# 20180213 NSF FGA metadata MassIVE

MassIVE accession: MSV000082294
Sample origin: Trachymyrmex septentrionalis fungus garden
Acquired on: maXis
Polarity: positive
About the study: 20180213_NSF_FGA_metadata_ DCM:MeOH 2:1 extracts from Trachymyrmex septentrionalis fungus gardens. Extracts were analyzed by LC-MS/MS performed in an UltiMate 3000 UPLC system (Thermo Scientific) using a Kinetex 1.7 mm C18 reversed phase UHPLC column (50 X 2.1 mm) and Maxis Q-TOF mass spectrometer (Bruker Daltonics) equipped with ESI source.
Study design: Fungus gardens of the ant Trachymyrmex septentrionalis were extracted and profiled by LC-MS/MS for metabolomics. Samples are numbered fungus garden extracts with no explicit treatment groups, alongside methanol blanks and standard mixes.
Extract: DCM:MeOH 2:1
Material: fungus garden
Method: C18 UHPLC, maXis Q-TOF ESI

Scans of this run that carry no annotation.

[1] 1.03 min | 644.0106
147.9603:13 226.0837:11 250.9332:7 323.0568:10 335.9159:10 370.1401:9 501.9842:9 543.0735:9 587.9755:8 602.0327:20 608.9860:16 623.9864:9 639.9692:11 644.0095:100

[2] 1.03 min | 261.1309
102.0849:9 120.0895:10 127.0827:10 129.0293:10 130.0639:11 143.9781:11 146.0564:10 147.0806:9 161.9919:11 164.0724:10 175.0855:17 203.0812:14 245.0688:10 261.1304:100

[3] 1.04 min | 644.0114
208.9751:8 244.1184:10 245.0582:12 255.1412:8 311.9622:12 355.9188:10 374.0573:9 385.0679:8 431.3241:9 602.0218:24 603.0312:8 603.9872:11 623.0254:10 644.0093:100

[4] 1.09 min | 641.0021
135.0063:9 199.0491:7 309.2042:7 310.9966:14 395.0755:11 410.1621:10 421.0560:6 451.0474:8 458.8866:9 478.0030:22 511.8522:11 517.1792:9 539.9969:7 602.0219:100

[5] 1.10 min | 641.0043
196.0496:14 233.1329:9 314.0356:12 409.0108:8 419.9915:9 454.0036:11 456.9969:8 468.0885:9 502.1406:10 540.0157:10 579.2816:9 602.0277:100 603.0217:27 641.0009:9

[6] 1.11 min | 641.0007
289.9454:15 300.9747:14 338.0713:11 416.0282:12 419.9699:14 435.9993:13 460.9934:12 476.0228:16 504.9753:11 539.9980:21 582.0388:13 602.0257:100 603.0258:15 640.9994:33

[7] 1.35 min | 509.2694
186.0555:9 202.0031:8 220.0186:13 227.1681:6 248.1257:7 249.1564:100 250.1615:24 254.0732:12 266.0151:7 271.1617:10 274.9125:5 350.0400:7 478.2084:13

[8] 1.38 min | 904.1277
222.8772:11 281.2004:12 283.1096:37 324.9204:13 382.0684:13 387.1008:11 448.3510:11 461.5547:11 486.2024:11 548.1088:10 571.0573:12 644.0092:100 645.0332:13 758.9557:13

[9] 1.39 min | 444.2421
130.0471:11 147.0746:30 173.1283:25 227.1046:21 234.9087:12 243.0344:14 244.1283:100 245.1288:14 249.1636:13 255.1492:10 295.1918:10 309.2241:14 315.0623:13 335.0905:11

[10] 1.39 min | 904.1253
189.8683:8 226.9912:11 249.1480:10 283.1055:70 298.9428:8 360.8866:8 393.0034:8 416.8019:10 422.1463:9 512.1091:8 599.1504:8 622.0256:8 644.0195:100 645.0095:16

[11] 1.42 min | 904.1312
227.0809:5 283.1014:13 286.1705:6 299.0740:6 353.0450:4 449.1249:5 478.5755:5 505.0384:4 621.8669:5 642.1646:4 644.0093:100 644.1039:4 645.0128:23 646.0037:4

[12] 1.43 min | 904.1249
283.0997:45 285.0034:8 339.1118:5 345.0723:6 353.0532:5 371.0453:5 404.0872:8 460.5202:6 487.6748:8 605.9536:5 622.0444:6 644.0114:100 644.0814:5 645.0189:22

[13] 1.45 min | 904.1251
283.1060:55 283.1560:12 284.1111:16 320.8116:6 389.4647:6 470.9712:5 524.8803:5 558.1054:6 591.5395:6 644.0143:100 644.9963:12 645.0392:6 645.3526:5 734.1161:6

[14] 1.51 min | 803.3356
107.0460:9 259.0860:9 261.1201:9 283.1052:100 285.1035:13 299.0748:11 303.0683:8 363.0869:15 364.0772:15 400.1146:9 410.6606:13 419.4696:9 422.8409:11 521.1475:9

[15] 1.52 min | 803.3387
98.9745:13 180.0559:16 180.1065:13 283.1029:100 284.1086:17 335.0871:15 345.0813:20 351.0123:21 356.0687:14 363.0791:15 364.1095:24 382.0556:16 493.6537:13 721.1275:12

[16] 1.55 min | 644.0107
127.1205:20 230.8845:12 263.1009:10 291.9666:10 308.0739:11 317.1776:10 400.2162:10 403.0411:10 411.0621:13 525.8441:10 602.0201:21 639.9680:24 641.0025:13 644.0141:100

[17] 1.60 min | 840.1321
190.8545:7 217.0961:9 219.1050:10 283.1086:18 338.0486:8 470.9112:8 622.0232:20 622.0888:11 644.0113:100 644.1121:8 644.2161:7 644.3778:8 645.0169:17 678.2283:7

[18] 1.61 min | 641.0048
153.0735:11 248.8092:13 248.9504:20 274.8898:12 281.0846:16 284.0435:18 324.0455:15 398.8495:11 506.8849:11 520.0082:15 542.2284:13 602.0175:100 602.2620:16 603.8643:11

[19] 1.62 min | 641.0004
197.1294:18 268.9919:18 307.0771:25 309.9477:15 336.0638:19 363.9408:16 378.9590:18 383.1474:16 385.6510:19 423.0488:15 480.5035:21 602.0255:100 603.0328:19 603.3918:15

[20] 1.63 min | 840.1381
144.0776:7 217.1534:7 219.0711:9 477.9542:11 484.4380:13 516.9796:7 622.0140:13 622.0687:7 623.0021:7 624.0181:8 640.5552:9 644.0222:100 645.0231:18 670.0424:8

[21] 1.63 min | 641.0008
265.0283:26 290.9277:23 314.0006:21 369.9925:19 371.9792:26 387.0283:19 445.1444:16 446.1315:18 453.1844:16 517.9794:33 540.0040:38 548.1092:20 602.0208:100 624.3030:16

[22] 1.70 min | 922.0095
299.9933:12 301.2150:11 304.9203:16 386.1638:19 435.2229:11 483.8819:11 483.9393:19 495.0693:15 523.4954:19 579.9512:13 725.1202:12 744.0319:21 770.9025:10 922.0043:100

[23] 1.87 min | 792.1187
171.0994:100 172.1053:19 215.1554:14 329.1272:10 398.7929:10 414.8116:11 425.0030:14 457.9955:9 539.9870:9 623.2520:10 684.1063:9 711.9172:17 712.9678:12 713.9545:10

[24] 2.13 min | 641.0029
123.9932:12 197.9377:10 213.1172:11 277.0558:13 320.9904:11 460.9913:10 464.2517:11 473.1997:9 518.1830:9 601.9366:10 602.0226:100 602.9361:10 603.0375:17 641.0105:33

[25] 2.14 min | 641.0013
215.1335:8 295.1958:7 349.0936:9 388.0735:7 411.1237:6 446.9597:9 460.1591:8 510.0586:8 540.0023:17 582.1624:9 599.9373:7 602.0200:100 603.0268:16 637.9791:12

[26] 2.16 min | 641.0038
303.9594:10 308.9851:13 328.9900:11 445.1533:11 490.2113:9 521.8923:9 555.0981:10 566.9794:10 574.9673:10 587.2339:13 602.0176:100 603.0133:16 631.0247:18 635.9520:9

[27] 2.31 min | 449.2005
158.0605:19 227.1062:15 235.0733:14 237.1187:20 253.0739:14 303.0698:14 306.0999:48 307.1068:14 319.9841:18 348.1424:16 350.1341:87 351.1410:25 430.1937:16 449.2000:100

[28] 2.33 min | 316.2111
101.9768:3 102.0895:100 115.0397:7 121.0980:5 123.0933:7 123.1154:48 124.1148:4 128.1022:11 159.9649:6 173.1176:5 181.1352:7 184.1639:4 209.0209:5 212.1464:3

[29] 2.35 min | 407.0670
129.1016:7 184.0942:6 190.0825:10 201.1182:15 205.0582:10 211.0933:8 215.0250:100 216.0283:11 217.0230:17 258.0428:6 280.9917:10 287.1480:6 308.1620:9 341.0870:8

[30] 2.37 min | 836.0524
129.0500:7 195.0695:7 215.0284:100 216.0347:15 217.0226:20 331.0623:5 342.1320:6 415.7760:7 488.1730:6 528.0912:6 613.0040:5 663.1398:6 778.1074:6 832.2017:6
